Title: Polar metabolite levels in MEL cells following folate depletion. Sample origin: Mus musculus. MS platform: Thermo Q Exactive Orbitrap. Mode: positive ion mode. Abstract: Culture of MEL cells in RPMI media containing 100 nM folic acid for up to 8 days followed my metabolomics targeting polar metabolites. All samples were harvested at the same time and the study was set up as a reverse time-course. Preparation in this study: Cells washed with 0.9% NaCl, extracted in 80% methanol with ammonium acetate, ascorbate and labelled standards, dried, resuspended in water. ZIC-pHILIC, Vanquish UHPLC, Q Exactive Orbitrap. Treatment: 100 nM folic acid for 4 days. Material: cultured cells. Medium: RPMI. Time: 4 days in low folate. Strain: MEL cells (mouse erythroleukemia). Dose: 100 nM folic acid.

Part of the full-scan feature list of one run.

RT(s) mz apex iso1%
427 151.012 5.5e4 -
429 124.024 7.8e5 -
429 89.107 4.5e5 -
429 142.035 3.5e5 -
429 98.975 1.1e5 -
429 149.013 1.1e5 -
429 245.233 1.0e5 -
429 126.022 1.0e5 -
429 246.074 1.0e5 -
429 240.207 6.9e4 -
429 245.149 6.5e4 -
429 241.079 6.1e4 -
430 324.129 5.5e4 -
431 166.072 7.4e5 -
431 248.113 3.9e5 -
431 257.186 3.1e5 14
431 371.192 1.7e5 -
431 307.122 1.6e5 27
431 129.139 1.1e5 -
431 174.014 9.6e4 -
431 253.129 9.4e4 -
431 164.092 8.2e4 -
431 252.053 7.8e4 -
431 170.081 6.3e4 -
431 168.069 6.1e4 -
431 230.102 5.7e4 -
431 253.067 5.5e4 -
432 367.197 1.0e5 -
433 234.145 3.4e5 -
433 188.055 3.0e5 -
433 172.060 2.5e5 -
433 327.166 2.3e5 -
433 251.124 1.7e5 -
433 84.044 1.1e5 -
433 201.087 9.8e4 -
433 281.076 9.8e4 -
433 396.087 6.5e4 -
433 129.066 5.7e4 -
433 284.160 5.5e4 -
435 374.105 5.8e5 17
435 261.144 5.6e5 12
435 250.139 4.7e5 -
435 357.177 1.9e5 -
435 284.074 1.7e5 -
435 390.079 6.6e4 -
436 397.181 7.0e5 21
436 334.113 6.8e5 16
436 165.066 6.2e5 -
436 311.087 5.5e5 12
436 307.150 5.5e5 10
436 316.102 4.5e5 15
436 282.083 3.5e5 -
436 467.187 3.5e5 -
436 157.061 2.2e5 -
436 346.054 2.2e5 -
436 320.145 2.2e5 -
436 170.092 2.1e5 -
436 304.150 1.8e5 -
436 191.103 1.4e5 -
436 148.097 1.4e5 -
436 341.182 1.1e5 -
436 475.216 9.9e4 -
436 314.123 9.7e4 -
436 288.203 9.0e4 -
436 295.129 8.5e4 -
436 274.140 7.0e4 -
436 345.190 6.7e4 -
436 471.105 6.4e4 -
436 469.203 6.3e4 -
436 333.069 6.2e4 -
437 377.155 2.2e5 16
437 392.118 5.7e4 -
438 144.982 7.7e5 -
438 123.097 3.3e5 -
438 87.092 3.2e5 -
438 212.212 2.4e5 -
438 96.081 1.4e5 -
438 98.096 1.1e5 -
438 100.112 1.0e5 -
438 228.123 8.6e4 -
438 252.144 8.0e4 -
438 308.117 6.8e4 -
438 304.300 6.2e4 -
440 158.045 4.9e5 -
440 170.096 2.2e5 -
440 185.184 2.0e5 -
440 746.604 2.0e5 -
440 343.174 1.7e5 -
440 197.053 1.6e5 -
440 220.129 1.6e5 -
440 146.081 1.4e5 -
440 250.051 1.3e5 -
440 253.103 1.0e5 -
440 290.269 9.6e4 -
440 364.341 9.4e4 -
440 399.347 8.6e4 -
440 292.114 8.5e4 -
440 302.196 8.0e4 -
440 294.122 6.9e4 -
440 398.203 6.9e4 -
